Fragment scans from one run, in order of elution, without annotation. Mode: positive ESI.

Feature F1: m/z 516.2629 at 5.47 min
strong (>30%): 447.2410 465.2509 466.2551
medium (5-30%): 413.2353 429.2294 430.2358 431.2444 448.2441 449.2574 467.2581

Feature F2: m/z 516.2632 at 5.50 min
strong (>30%): 465.2520
medium (5-30%): 395.2288 429.2369 430.2307 431.2440 447.2387 448.2425 466.2551 467.2575
weak (<5%): 449.2561

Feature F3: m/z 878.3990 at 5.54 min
strong (>30%): 308.1255 310.1423
medium (5-30%): 309.1271 311.1428 326.1378
weak (<5%): 593.2407

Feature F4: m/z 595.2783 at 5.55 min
strong (>30%): 308.1240 310.1415
medium (5-30%): 180.1012 309.1320 311.1432 326.1338 470.2693
weak (<5%): 142.9368 357.2049 431.2453

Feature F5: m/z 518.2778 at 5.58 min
strong (>30%): 413.2347 431.2463 449.2592
medium (5-30%): 395.2236 414.2387 432.2501 450.2620 467.2692
weak (<5%): 433.2545 477.2508

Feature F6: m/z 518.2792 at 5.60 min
strong (>30%): 413.2377 431.2464 449.2583 467.2668
medium (5-30%): 395.2260 414.2419 432.2526 450.2640 468.2727 495.2592

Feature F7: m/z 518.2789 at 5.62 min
strong (>30%): 413.2362 431.2460 449.2569 467.2686
medium (5-30%): 395.2246 396.2262 414.2352 432.2496 450.2605 468.2687

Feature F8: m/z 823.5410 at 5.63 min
strong (>30%): 821.5241 823.5380
medium (5-30%): 357.2726 373.2765 413.2715 417.3341 435.2477 625.8754 805.5286 820.5178

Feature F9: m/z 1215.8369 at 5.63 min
strong (>30%): 820.5083 821.5250 822.5248 823.5435
medium (5-30%): 819.5088 824.5392 825.5297 826.5391 827.5374 828.5386

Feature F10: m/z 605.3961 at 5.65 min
strong (>30%): 401.2518 410.2571 410.7583 605.3957
medium (5-30%): 309.2589 355.2640 373.2735 374.2760 401.7538 411.2599

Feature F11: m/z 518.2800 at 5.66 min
strong (>30%): 429.2291 447.2418 465.2526
medium (5-30%): 411.2237 430.2325 431.2490 448.2454 449.2532 466.2549 467.2681

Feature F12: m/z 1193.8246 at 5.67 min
strong (>30%): 413.2663 803.5440 804.5456
medium (5-30%): 414.2691 805.5507
weak (<5%): 415.2721 431.2758 605.9001 806.5537

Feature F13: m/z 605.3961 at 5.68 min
strong (>30%): 373.2735 401.2535 410.2572 410.7578 605.3961
medium (5-30%): 309.2595 355.2623 391.2799 401.7519 411.2617

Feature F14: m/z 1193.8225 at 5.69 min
strong (>30%): 413.2660 414.2672 803.5441 804.5466
medium (5-30%): 415.2701 805.5528 806.5690
weak (<5%): 431.2783

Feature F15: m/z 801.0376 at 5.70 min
strong (>30%): 413.2660
medium (5-30%): 391.2859 411.2505 414.2692 431.2767 605.3929
weak (<5%): 412.2532 605.8993

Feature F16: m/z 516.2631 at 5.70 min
strong (>30%): 429.2303 447.2388 448.2464 465.2507
medium (5-30%): 427.2100 430.2328 431.2476 445.2256 446.2276 466.2510

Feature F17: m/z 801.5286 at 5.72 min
strong (>30%): 411.2497
medium (5-30%): 412.2529 413.2647 414.2688

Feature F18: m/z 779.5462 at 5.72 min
strong (>30%): 371.2572
medium (5-30%): 325.2524 353.2468 355.2627 372.2610 373.2709 374.2755 389.2673 390.2700 391.2821

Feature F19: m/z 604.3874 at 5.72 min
strong (>30%): 426.2523 426.7540
medium (5-30%): 371.2574 408.2408 409.2480 417.2469 418.2527 427.2555 602.3740 602.8727

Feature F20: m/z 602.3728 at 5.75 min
strong (>30%): 426.2520 426.7524
medium (5-30%): 408.2441 408.7449 409.2488 417.2476 417.7444 418.2540 427.2533 602.3727

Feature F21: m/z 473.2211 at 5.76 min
strong (>30%): 427.2164 445.2267 446.2302 471.3066
medium (5-30%): 199.1491 411.2533 428.2201 429.2274 433.2307 463.2356

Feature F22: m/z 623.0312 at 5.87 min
strong (>30%): 477.9896 540.0052 623.0321
medium (5-30%): 393.9712 413.9769 415.9716 455.9867 475.9943 541.0072 558.0164

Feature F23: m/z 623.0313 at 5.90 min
strong (>30%): 477.9891 540.0057 558.0191 623.0330
medium (5-30%): 351.9596 393.9694 413.9759 415.9725 455.9871 475.9928

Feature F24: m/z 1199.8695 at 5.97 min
strong (>30%): 415.2813 807.5753 808.5789
medium (5-30%): 416.2844 433.2921 809.5820

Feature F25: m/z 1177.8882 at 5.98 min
strong (>30%): 357.2783 375.2892 785.5938 786.5971
medium (5-30%): 358.2816 376.2926 393.2993 767.5831 787.6010
weak (<5%): 768.5876

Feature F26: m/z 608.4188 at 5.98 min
strong (>30%): 357.2780
medium (5-30%): 339.2681 358.2815 403.2676 412.2719 421.2753 449.2578 608.4200
weak (<5%): 412.7725 431.2457

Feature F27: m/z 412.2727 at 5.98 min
strong (>30%): 357.2794
medium (5-30%): 135.1163 275.1985 358.2811 395.2248
weak (<5%): 161.1328 215.1794 243.2085 247.1658 339.2671

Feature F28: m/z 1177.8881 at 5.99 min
strong (>30%): 357.2781 375.2886 785.5924 786.5965
medium (5-30%): 358.2814 376.2926 393.2993 767.5814 768.5862 787.6003

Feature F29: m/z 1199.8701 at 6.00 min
strong (>30%): 415.2812 807.5748 808.5785
medium (5-30%): 413.2658 416.2849 433.2922 805.5586 809.5815
weak (<5%): 414.2682 417.2877

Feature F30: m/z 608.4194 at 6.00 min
strong (>30%): 357.2781
medium (5-30%): 358.2816 410.2570 410.7595 411.2639 411.7659 412.2709 447.2392 449.2549 608.4213

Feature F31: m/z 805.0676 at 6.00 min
strong (>30%): 413.2658 415.2809
medium (5-30%): 414.2691 416.2846 433.2913 607.4119 607.9126 608.4172 608.9199 609.4221

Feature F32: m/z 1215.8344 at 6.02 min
strong (>30%): 821.5236 822.5259 823.5386 824.5436
medium (5-30%): 825.5419 827.5379 829.5577
weak (<5%): 819.5184 826.5378 828.5375

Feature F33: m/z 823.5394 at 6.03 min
strong (>30%): 447.2410 821.5206 823.5352
medium (5-30%): 429.2346 431.2487 435.2481 449.2552 465.2536 467.2694 627.8945

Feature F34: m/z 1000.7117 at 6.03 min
strong (>30%): 607.4138 607.9086 608.4219 608.9180 609.4169
medium (5-30%): 357.2784 609.9264 785.5993 804.5846 805.0573

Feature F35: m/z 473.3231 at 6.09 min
strong (>30%): 473.3247
medium (5-30%): 145.0980 429.2386 431.2474
weak (<5%): 157.0970 339.2623 362.2676 413.2030 438.1099 449.2563

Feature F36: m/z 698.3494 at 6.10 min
strong (>30%): 177.9462 195.9586 213.9662 575.2702 593.2816 594.2852
medium (5-30%): 136.9196 531.2780 549.2954 576.2791

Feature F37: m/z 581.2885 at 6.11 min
strong (>30%): 142.9369
medium (5-30%): 146.0596 174.0524 192.0638 208.0551 355.2609 579.3319 581.2928
weak (<5%): 201.1653 203.1821

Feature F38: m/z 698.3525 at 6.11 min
strong (>30%): 177.9466 195.9582 213.9693 531.2813 575.2691 576.2706 593.2839
medium (5-30%): 136.9198 154.9313 594.2839

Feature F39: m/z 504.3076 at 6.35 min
strong (>30%): 504.3084
medium (5-30%): 119.0846 459.0111 485.3571 486.2923 501.3537 502.3513
weak (<5%): 329.1757 454.3352 501.3148

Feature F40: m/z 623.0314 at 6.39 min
strong (>30%): 477.9897 540.0058 558.0134 623.0307
medium (5-30%): 393.9697 413.9757 415.9683 455.9875 475.9947 541.0080

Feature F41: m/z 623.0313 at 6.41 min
strong (>30%): 477.9883 540.0038 558.0162 623.0309
medium (5-30%): 351.9595 393.9715 413.9758 415.9719 455.9864 475.9926

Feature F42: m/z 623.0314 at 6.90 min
strong (>30%): 477.9884 540.0066 558.0171 623.0316
medium (5-30%): 331.9550 393.9690 413.9747 455.9882 475.9974 541.0097

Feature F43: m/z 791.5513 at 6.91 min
strong (>30%): 433.2620 451.2720 791.5497
medium (5-30%): 359.2944 415.2514 416.2510 434.2648 452.2751

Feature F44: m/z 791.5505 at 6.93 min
strong (>30%): 433.2619 451.2733 791.5509
medium (5-30%): 359.2943 415.2523 416.2549 434.2659 452.2751
weak (<5%): 755.5181 773.5327

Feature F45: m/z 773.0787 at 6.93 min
strong (>30%): 399.2865
medium (5-30%): 359.2942 400.2899 755.5289
weak (<5%): 360.3019 401.2915

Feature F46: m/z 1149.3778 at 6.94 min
strong (>30%): 399.2868 772.5759 773.0798 775.5870
medium (5-30%): 400.2890 587.4341 587.9346 773.5810 774.0827 776.5859

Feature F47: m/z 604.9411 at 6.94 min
strong (>30%): 359.2936
medium (5-30%): 83.0838 177.1617 235.1710 249.1844 341.2816 357.2771 360.2973 415.2525 433.2608

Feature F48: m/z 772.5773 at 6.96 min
strong (>30%): 399.2853
medium (5-30%): 359.2938 400.2895 755.5347
weak (<5%): 360.2980 756.5317

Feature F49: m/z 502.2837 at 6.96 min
strong (>30%): 415.2519 433.2618 451.2722 452.2754
medium (5-30%): 397.2420 398.2466 416.2560 434.2649 499.3726 500.3787

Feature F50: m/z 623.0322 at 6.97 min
strong (>30%): 477.9901 540.0055 558.0169 623.0326
medium (5-30%): 393.9723 413.9757 415.9690 455.9861 475.9937 541.0049

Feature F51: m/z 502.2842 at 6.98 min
strong (>30%): 415.2504 433.2615 451.2723 452.2768
medium (5-30%): 397.2407 398.2455 416.2547 434.2665 499.3746 500.3713

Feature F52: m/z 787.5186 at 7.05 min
strong (>30%): 449.2578 787.5193
medium (5-30%): 413.2364 414.2408 431.2451 432.2533 450.2613
weak (<5%): 397.2739 600.3751 600.8723

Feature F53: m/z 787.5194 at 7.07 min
strong (>30%): 449.2576 787.5176
medium (5-30%): 413.2338 431.2481 432.2555 450.2592
weak (<5%): 398.2688 451.2660 600.3633 785.4594

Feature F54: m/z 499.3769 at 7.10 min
strong (>30%): 413.2356 431.2477 449.2562
medium (5-30%): 414.2302 432.2487 433.2589 450.2607 497.3572 499.3735
weak (<5%): 155.0110

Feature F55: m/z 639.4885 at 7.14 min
strong (>30%): 339.2198 357.2304 375.2399 639.4885
medium (5-30%): 321.2102 340.2224 358.2336 376.2454
weak (<5%): 322.2154 377.2407

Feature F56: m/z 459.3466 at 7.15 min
strong (>30%): 165.0902
medium (5-30%): 137.0968 166.0937 321.2101 339.2184 340.2302 357.2332 375.2478
weak (<5%): 111.0786 149.0944

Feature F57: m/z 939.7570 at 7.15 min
strong (>30%): 639.4872 640.4913
medium (5-30%): 345.2355 357.2318 641.4994
weak (<5%): 643.4763

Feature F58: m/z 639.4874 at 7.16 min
strong (>30%): 339.2207 357.2292 375.2399
medium (5-30%): 321.2085 340.2248 358.2359 376.2436 639.4835
weak (<5%): 359.2366

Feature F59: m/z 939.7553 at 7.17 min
strong (>30%): 639.4882 640.4921
medium (5-30%): 323.2605 357.2319 375.2425 641.4916
weak (<5%): 324.2526 345.2337 644.0070

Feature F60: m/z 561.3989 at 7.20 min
strong (>30%): 561.3987
medium (5-30%): 555.3093
weak (<5%): 339.2186 357.2336 430.8316 518.2794 537.2966

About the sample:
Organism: Homo sapiens
Instrument: maXis
Study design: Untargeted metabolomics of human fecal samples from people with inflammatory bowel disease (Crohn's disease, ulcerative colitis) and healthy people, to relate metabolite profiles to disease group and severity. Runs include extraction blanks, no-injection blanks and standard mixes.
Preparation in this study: Fecal extracts analysed by C18 reversed-phase UHPLC coupled to a high-resolution Q-Exactive mass spectrometer.
Run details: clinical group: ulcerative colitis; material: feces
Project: IBD Severity Part 2 Human Samples
Tags: Human, IBD, Fecal, Serum
Repository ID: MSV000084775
